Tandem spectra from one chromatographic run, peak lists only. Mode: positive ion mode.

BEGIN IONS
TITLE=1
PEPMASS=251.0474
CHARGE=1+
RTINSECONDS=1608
117.0988 8
118.1454 17
123.1328 5
132.1378 75
133.1484 100
147.0061 5
149.1072 5
161.1311 9
169.1775 8
179.0902 6
181.1892 4
183.1076 11
187.0504 6
191.0337 8
192.8882 8
194.0807 7
204.9910 3
207.2579 2
215.1931 8
223.1360 20
232.1244 9
233.2289 76
234.2620 16
END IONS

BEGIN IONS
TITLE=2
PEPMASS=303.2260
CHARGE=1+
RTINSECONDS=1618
105.0274 7
135.9877 6
137.1495 5
141.0443 4
146.1049 4
151.1779 7
163.1912 14
175.1781 6
179.1732 3
191.1624 6
193.0364 5
213.1960 6
219.2684 4
225.2260 10
238.9948 4
243.1933 9
247.1254 5
259.2829 9
267.1332 46
275.2770 7
285.2453 100
286.1741 27
298.1613 6
END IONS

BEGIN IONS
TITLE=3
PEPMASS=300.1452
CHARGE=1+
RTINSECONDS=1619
109.0004 2
123.0963 5
145.0269 5
177.1505 10
195.0855 3
196.1257 3
200.2499 2
213.1826 3
240.2687 4
243.2175 9
245.0499 2
254.2228 7
264.2398 9
265.2006 2
282.2704 54
283.2216 100
END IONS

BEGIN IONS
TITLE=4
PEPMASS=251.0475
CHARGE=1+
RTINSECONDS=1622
59.0336 6
109.0981 5
117.0710 7
123.1031 5
132.0926 56
133.1544 100
134.1770 54
135.1472 10
147.0990 5
149.0747 8
150.9119 5
155.0688 7
167.0537 5
168.1146 4
175.0391 8
177.1516 18
189.1533 20
191.1193 20
195.2404 6
215.1975 13
222.9838 16
230.2306 3
232.2404 3
233.2099 84
236.2912 9
245.1225 3
END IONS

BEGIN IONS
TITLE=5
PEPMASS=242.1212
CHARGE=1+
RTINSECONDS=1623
88.0907 8
101.0908 7
126.1271 20
135.1618 3
144.1295 11
160.1049 4
171.0314 5
182.0045 75
183.0573 11
184.1788 12
185.1365 12
197.1840 8
198.9057 3
200.1436 55
206.2301 7
208.1082 13
214.1643 7
224.1790 92
225.2013 100
END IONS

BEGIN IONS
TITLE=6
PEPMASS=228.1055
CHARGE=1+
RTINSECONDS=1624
60.0541 3
139.1852 5
153.1992 4
164.1340 3
167.9751 18
169.2109 14
170.0517 10
172.2062 8
174.9315 4
182.0386 17
184.1303 14
185.9202 7
187.0881 100
192.2132 7
193.2128 6
200.2151 3
209.1725 8
210.2073 37
211.1749 57
END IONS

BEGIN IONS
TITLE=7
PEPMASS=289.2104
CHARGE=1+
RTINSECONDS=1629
106.0557 4
109.1442 4
121.1213 4
151.1123 7
157.0931 8
161.1855 3
165.2155 6
171.1900 5
173.2078 4
185.2089 9
187.1607 3
201.2215 5
215.1912 8
216.0287 5
227.2674 3
229.1045 25
230.0440 10
232.1408 12
244.2300 3
253.1791 8
271.2234 100
272.1671 26
284.2299 5
END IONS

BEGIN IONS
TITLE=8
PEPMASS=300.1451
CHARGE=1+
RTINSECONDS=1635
123.1290 3
128.1118 3
138.0029 2
154.1397 2
169.2147 6
178.2246 2
183.9942 3
202.0093 4
203.1431 5
221.1511 6
240.2212 18
241.0403 8
244.0615 3
246.1413 3
254.2268 31
255.0840 10
257.1099 3
258.2701 15
270.3220 3
282.2666 44
283.2819 100
284.0045 18
END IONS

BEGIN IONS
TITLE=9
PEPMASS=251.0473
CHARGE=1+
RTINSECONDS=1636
100.9888 5
119.1614 17
120.0919 13
123.0707 10
133.1541 83
135.0901 10
143.0918 2
152.1707 3
155.1091 4
159.0811 3
167.1938 2
175.0775 12
191.0217 9
193.0204 3
194.0254 4
195.0079 5
209.2522 10
215.2544 4
221.2375 2
233.2422 100
235.2002 3
END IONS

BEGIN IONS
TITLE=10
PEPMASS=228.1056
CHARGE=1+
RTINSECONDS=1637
88.0790 4
99.1284 3
115.0323 3
135.9215 8
142.1145 8
144.0472 4
168.0899 25
182.0195 8
183.2112 12
184.0693 7
186.1535 14
187.0175 100
196.1910 6
201.1687 5
209.2309 9
210.1611 70
211.1413 65
224.0200 2
END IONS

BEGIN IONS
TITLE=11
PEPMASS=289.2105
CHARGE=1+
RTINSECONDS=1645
90.0594 4
107.1392 4
135.1507 5
141.0789 11
155.1213 2
157.1663 11
159.0870 15
175.1918 6
183.2332 24
185.1552 5
193.7754 5
197.2396 20
203.2105 7
211.1639 4
229.0560 12
230.2351 10
231.1051 7
233.2502 8
243.2696 8
253.1568 5
271.2239 100
272.2780 22
284.1367 13
END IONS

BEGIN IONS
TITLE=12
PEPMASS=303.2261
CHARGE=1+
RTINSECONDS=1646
93.0893 3
105.1191 2
107.1426 3
119.1371 4
123.1630 7
149.1782 5
163.1517 15
175.1630 7
178.1613 3
187.1589 10
189.1941 13
193.1822 6
205.1888 11
217.1856 3
219.2567 10
225.2595 4
225.9242 5
231.2531 5
243.1526 14
267.2476 13
271.1390 2
285.2893 100
286.1715 23
287.0100 11
294.1842 2
END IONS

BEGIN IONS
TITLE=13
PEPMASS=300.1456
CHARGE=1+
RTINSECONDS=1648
102.9429 6
125.0585 6
147.0370 3
177.0454 3
199.0815 8
223.2416 8
225.2664 10
227.0966 8
229.0704 4
239.0964 21
240.1286 30
243.2451 12
253.1107 8
254.1726 13
258.2151 22
264.2878 20
281.3483 15
282.2677 74
283.2184 100
END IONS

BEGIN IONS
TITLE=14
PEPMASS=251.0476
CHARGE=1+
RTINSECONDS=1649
99.0656 4
109.0322 4
119.1095 4
120.1247 8
125.0837 9
131.0992 9
132.1730 62
133.1031 100
134.1118 27
139.1471 2
140.9039 4
145.0980 4
155.1088 16
159.0585 10
161.0928 4
162.1552 5
167.1084 15
171.1961 4
175.1682 22
177.2009 6
179.1959 6
180.1994 6
191.1288 10
195.1783 3
196.1642 2
205.1649 10
206.1136 10
209.2417 7
215.1609 3
233.1549 42
END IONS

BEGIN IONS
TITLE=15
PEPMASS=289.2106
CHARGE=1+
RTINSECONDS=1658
107.1103 26
111.1047 28
126.9683 5
135.0498 28
149.0017 2
159.1088 16
166.1350 6
185.0849 14
199.2106 14
217.2149 11
225.1305 13
227.0847 31
229.1750 38
243.2937 10
245.0878 7
246.1738 18
247.1183 20
247.9439 21
257.2587 22
271.2871 100
272.1961 11
END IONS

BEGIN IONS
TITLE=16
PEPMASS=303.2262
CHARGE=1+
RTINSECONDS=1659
109.1090 16
114.9827 3
119.1018 17
132.9669 4
137.1057 7
156.1790 14
175.1611 3
179.1925 4
180.9985 3
191.1848 5
193.1001 11
197.1525 12
201.2410 13
205.2618 9
212.1588 7
225.1812 13
226.1288 15
227.1720 10
230.9757 18
233.1512 3
243.1439 8
245.8659 5
257.2839 36
265.0901 5
271.2034 10
274.1908 8
275.1907 5
285.1843 100
286.1543 37
286.9270 12
END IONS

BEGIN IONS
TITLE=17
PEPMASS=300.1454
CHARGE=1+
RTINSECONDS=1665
106.1040 6
114.0495 6
123.1247 11
127.9923 4
146.1588 5
150.1039 2
156.0258 3
159.1849 9
187.1733 7
198.1630 4
199.0382 8
204.1686 4
207.1123 6
229.0257 3
236.1928 6
239.9801 4
244.2549 8
246.2834 4
247.2686 2
254.2913 9
257.2695 3
264.0847 14
265.3320 9
270.1656 3
282.1226 53
283.1786 100
284.1407 10
END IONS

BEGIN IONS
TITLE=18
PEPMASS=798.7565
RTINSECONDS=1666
160.8418 2
239.1393 5
295.1453 3
301.1612 5
310.9467 2
315.2441 2
319.3141 4
405.3656 3
413.2781 3
451.2875 16
465.2608 2
496.9847 13
497.5854 58
525.4944 100
537.0434 2
538.2138 8
539.6869 5
547.2659 8
553.5747 5
554.6164 4
563.4459 3
568.2020 3
578.3006 3
579.4810 45
593.5859 3
633.4698 3
711.5742 3
780.5298 16
781.6186 47
798.7623 32
END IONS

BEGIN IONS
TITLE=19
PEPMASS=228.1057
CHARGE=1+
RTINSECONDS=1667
102.1420 3
109.1058 6
124.8936 2
134.0257 3
147.8562 2
156.1066 2
167.9932 4
175.1771 3
182.0091 13
186.0519 2
187.0414 100
193.1894 22
200.1841 6
204.0762 3
210.1375 32
211.1848 44
END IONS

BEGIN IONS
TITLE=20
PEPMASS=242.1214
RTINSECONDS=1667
126.1302 1
191.8682 1
215.9694 1
242.1220 100
END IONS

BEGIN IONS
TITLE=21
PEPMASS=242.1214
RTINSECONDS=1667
102.0860 9
123.0845 15
140.0037 17
158.2035 6
169.1759 8
182.2335 50
196.1640 3
197.2203 14
200.0862 33
201.1565 9
206.1704 12
207.1656 19
210.2481 13
214.1630 15
224.1568 100
225.2330 61
END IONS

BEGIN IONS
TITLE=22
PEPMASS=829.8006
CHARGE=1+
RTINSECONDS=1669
95.0858 7
109.1015 4
123.1174 3
135.1173 2
225.2223 12
254.2872 2
272.2978 9
299.2589 3
523.4742 40
570.5496 100
END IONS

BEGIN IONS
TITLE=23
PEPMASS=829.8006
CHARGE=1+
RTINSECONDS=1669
523.7543 95
570.5147 100
571.3076 33
812.6626 9
END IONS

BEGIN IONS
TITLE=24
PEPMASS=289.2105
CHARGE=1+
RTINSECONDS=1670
115.1087 13
131.1240 33
137.0724 10
149.0096 9
157.1406 9
159.1406 47
172.0911 11
179.1308 32
227.2098 52
229.1828 41
230.0739 44
241.1741 18
243.2561 100
244.2791 37
247.2473 95
254.2765 19
272.2316 34
END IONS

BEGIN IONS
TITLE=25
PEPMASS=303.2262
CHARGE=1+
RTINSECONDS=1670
107.1000 8
133.0538 15
135.0896 3
149.0412 8
153.1781 10
167.1015 3
169.1675 4
171.1782 6
187.1040 7
191.0573 3
193.1141 7
194.1625 5
215.2337 11
221.2345 13
229.2051 3
233.2072 9
243.3057 4
244.1412 4
245.2997 21
257.2093 47
261.1424 10
267.2044 6
275.1161 12
285.2231 100
286.1036 11
END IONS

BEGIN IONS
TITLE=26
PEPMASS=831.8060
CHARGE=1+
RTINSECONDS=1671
523.4758 8
524.4831 23
525.4722 22
570.5821 31
571.5853 100
572.5320 99
813.8604 2
814.7757 7
END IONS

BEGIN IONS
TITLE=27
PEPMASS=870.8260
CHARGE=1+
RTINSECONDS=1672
221.1253 29
271.2636 39
272.2099 56
275.1731 53
293.2181 15
371.0475 43
552.8594 10
568.6343 49
570.6227 38
579.6883 23
595.7960 83
628.7744 10
704.8380 18
714.4683 43
744.8090 64
755.3311 19
836.2023 33
850.5564 89
852.7998 100
853.4989 14
END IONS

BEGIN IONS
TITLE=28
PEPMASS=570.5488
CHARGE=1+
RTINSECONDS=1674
121.0449 6
125.0954 3
135.0211 13
137.0593 5
149.1584 7
151.0637 4
158.1546 4
163.1000 2
172.1680 4
207.1962 6
225.1764 59
253.2834 3
254.2804 26
271.2883 7
272.2913 100
283.3542 2
299.2427 14
328.3533 14
371.2515 4
496.5512 10
514.6133 2
END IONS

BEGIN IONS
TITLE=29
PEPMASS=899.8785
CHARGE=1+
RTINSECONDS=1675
339.2997 3
575.5541 7
577.5638 5
601.5506 100
603.5192 44
627.6964 2
629.6005 7
865.7570 6
883.8522 45
END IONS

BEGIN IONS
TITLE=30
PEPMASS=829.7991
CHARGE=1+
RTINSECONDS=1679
523.5222 14
524.5355 23
569.8821 4
570.6404 53
571.5710 100
572.2552 3
813.6923 6
END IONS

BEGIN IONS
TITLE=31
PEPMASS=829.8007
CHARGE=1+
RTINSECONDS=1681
95.0858 6
109.1015 5
111.1172 2
121.1017 3
123.1173 3
135.1172 2
225.2222 12
272.2979 9
299.2592 3
523.4742 39
570.5495 100
END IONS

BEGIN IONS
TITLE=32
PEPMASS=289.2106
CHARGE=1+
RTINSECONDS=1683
84.0808 5
88.1008 50
107.0054 7
145.1613 4
147.0146 8
151.0461 13
163.1658 30
167.0175 12
171.0687 5
174.9528 3
181.0368 32
182.9001 11
200.2210 18
201.1476 5
211.0418 20
213.2394 11
229.1472 31
230.0277 34
231.2674 5
243.1234 7
245.0561 3
247.0622 22
248.1985 5
271.2772 100
272.1949 37
END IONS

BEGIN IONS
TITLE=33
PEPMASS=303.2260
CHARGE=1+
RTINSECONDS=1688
69.0071 5
102.1385 42
117.0159 16
118.8726 9
134.0444 6
135.0819 12
145.1779 9
155.1231 7
155.9015 22
163.1883 6
173.1969 23
174.9246 2
191.0170 10
192.9402 14
199.0794 24
203.1836 16
209.1143 5
211.0837 11
212.9417 3
225.0986 5
233.2724 17
241.0853 20
244.1762 5
246.1524 7
247.1250 21
257.2689 46
262.2596 2
285.1998 100
286.1737 83
END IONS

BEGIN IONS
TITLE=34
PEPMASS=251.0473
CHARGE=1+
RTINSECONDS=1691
91.0245 8
109.0448 4
118.0651 17
123.1476 9
127.1699 3
132.0094 77
133.1705 100
137.1102 5
153.1697 3
155.1949 7
167.0846 5
175.1501 19
177.0150 13
191.1486 16
191.9463 3
193.1074 5
195.0610 3
205.1076 4
206.1731 3
209.0959 7
215.1766 11
219.0458 12
221.1802 2
223.1553 15
233.1883 61
234.1529 8
END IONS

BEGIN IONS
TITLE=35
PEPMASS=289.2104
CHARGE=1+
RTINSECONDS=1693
107.0280 8
138.1303 6
155.1171 10
171.0382 5
174.9294 12
183.0824 14
207.0858 5
212.9994 3
227.2256 12
229.2325 43
230.7733 17
243.1998 23
245.1975 6
253.1172 17
261.2487 19
271.2169 100
272.1893 21
END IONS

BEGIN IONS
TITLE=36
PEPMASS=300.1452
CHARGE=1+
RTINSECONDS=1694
81.0162 4
85.1092 3
101.9298 2
103.0250 9
137.0425 2
177.1635 11
182.1768 7
200.0734 10
238.8270 3
241.1196 6
243.2530 22
246.2316 2
253.1475 3
254.1988 12
258.2042 16
262.2770 10
265.1599 8
282.3453 81
283.2173 100
END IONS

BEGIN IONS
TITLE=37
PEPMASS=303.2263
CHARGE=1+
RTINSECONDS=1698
88.0977 11
97.1147 7
107.1475 4
109.0904 5
131.1728 3
135.0866 20
156.1717 19
160.9040 7
171.1876 7
172.1760 4
175.0815 15
181.1130 3
182.1576 9
183.1740 11
184.2093 7
186.1999 7
193.1739 8
196.2222 7
197.2191 10
205.1246 7
207.1341 3
211.2103 5
215.1241 4
217.1550 13
225.1556 3
229.1270 27
242.9705 11
247.2025 15
257.2625 16
261.0319 2
267.1987 15
271.1535 7
275.1343 6
276.2031 10
285.1959 100
286.0312 12
END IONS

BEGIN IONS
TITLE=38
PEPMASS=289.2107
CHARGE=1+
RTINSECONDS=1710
88.1249 100
106.0850 27
117.1439 13
121.1414 29
131.1263 10
132.1652 17
149.1609 15
163.1322 25
175.0800 17
184.1963 19
189.2214 16
203.1300 21
215.2180 33
219.1098 29
229.0960 29
230.1431 15
231.1295 26
233.1763 23
245.1074 12
261.2214 34
272.3344 43
283.0987 16
END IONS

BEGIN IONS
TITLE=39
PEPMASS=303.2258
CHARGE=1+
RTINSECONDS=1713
102.1094 69
104.9972 9
141.1291 12
149.1687 5
156.1997 53
163.0908 14
183.0645 11
185.1775 27
186.2185 7
191.1731 7
193.1795 26
197.2169 16
205.2116 56
211.1790 4
213.1237 6
219.1236 12
231.1981 14
241.8457 4
243.1616 8
245.2651 9
247.2613 24
257.2197 55
261.1426 10
267.2238 47
275.1890 36
285.1007 100
286.2808 67
287.1815 7
295.1813 23
298.0285 14
END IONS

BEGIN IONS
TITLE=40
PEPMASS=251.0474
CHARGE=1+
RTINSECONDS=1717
59.0246 6
95.1152 2
109.0903 6
121.1283 3
132.1405 44
153.1625 6
157.0138 7
167.0706 7
168.0847 2
175.1052 4
182.9550 10
187.1735 7
191.1976 13
193.1035 7
194.9480 10
208.1404 2
223.2143 16
233.2841 100
234.1874 13
END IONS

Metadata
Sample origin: Homo sapiens
Instrument: LTQ Orbitrap Velos
Material: cells
Strain: HEK293T-ACE2
Treatment: mock infection
Title: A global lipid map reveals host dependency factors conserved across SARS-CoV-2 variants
